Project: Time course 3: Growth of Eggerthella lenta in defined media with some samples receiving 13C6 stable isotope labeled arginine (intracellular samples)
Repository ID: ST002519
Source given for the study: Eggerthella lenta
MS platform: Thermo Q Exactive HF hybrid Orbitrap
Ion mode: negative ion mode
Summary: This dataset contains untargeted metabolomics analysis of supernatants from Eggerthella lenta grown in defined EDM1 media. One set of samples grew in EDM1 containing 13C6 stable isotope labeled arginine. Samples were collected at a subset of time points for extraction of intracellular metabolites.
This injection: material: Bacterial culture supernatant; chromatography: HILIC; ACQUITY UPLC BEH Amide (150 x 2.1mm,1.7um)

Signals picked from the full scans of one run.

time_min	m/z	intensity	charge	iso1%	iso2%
4.35	111.0201	1.7e5	-	-	-
4.38	205.9234	1.5e4	-	-	-
4.38	146.9417	1.4e4	-	-	-
4.40	284.8383	2.7e4	-	-	-
4.40	265.8426	1.9e4	-	-	-
4.41	254.8878	2.2e4	-	-	-
4.41	259.9264	1.4e4	-	-	-
4.42	365.8494	1.6e4	-	-	-
4.44	185.9263	9.6e4	-	-	-
4.44	243.9318	9.6e4	-	-	-
4.44	227.8688	8.2e4	-	-	-
4.44	229.8658	5.4e4	-	-	-
4.44	263.8455	1.9e4	-	-	-
4.44	267.8746	1.9e4	-	-	-
4.45	183.8982	3.5e4	-	-	-
4.45	142.8760	1.4e4	-	-	-
4.45	195.0512	1.4e4	-	-	-
4.46	103.0218	2.6e4	-	-	-
4.46	212.0634	1.4e4	-	-	-
4.46	170.9913	1.3e4	-	-	-
4.48	255.8957	4.7e4	-	-	-
4.48	201.9321	1.3e4	-	-	-
4.49	191.9285	2.9e4	-	-	-
4.50	158.9388	3.5e4	-	-	-
4.50	143.9915	2.1e4	-	-	-
4.50	284.9151	2.1e4	-	-	-
4.50	212.1342	2.0e4	-	-	-
4.50	214.9404	1.9e4	-	-	-
4.50	230.8737	1.8e4	-	-	-
4.50	360.8591	1.4e4	-	-	-
4.51	111.0201	1.9e5	-	-	-
4.51	113.0085	2.6e4	-	-	-
4.51	146.9713	2.0e4	-	-	-
4.51	187.9102	1.8e4	-	-	-
4.51	287.8801	1.6e4	-	-	-
4.51	277.8773	1.6e4	-	-	-
4.51	297.9088	1.5e4	-	-	-
4.53	190.9792	2.1e4	-	-	-
4.53	155.8742	2.0e4	-	-	-
4.54	202.9287	1.6e5	-	-	-
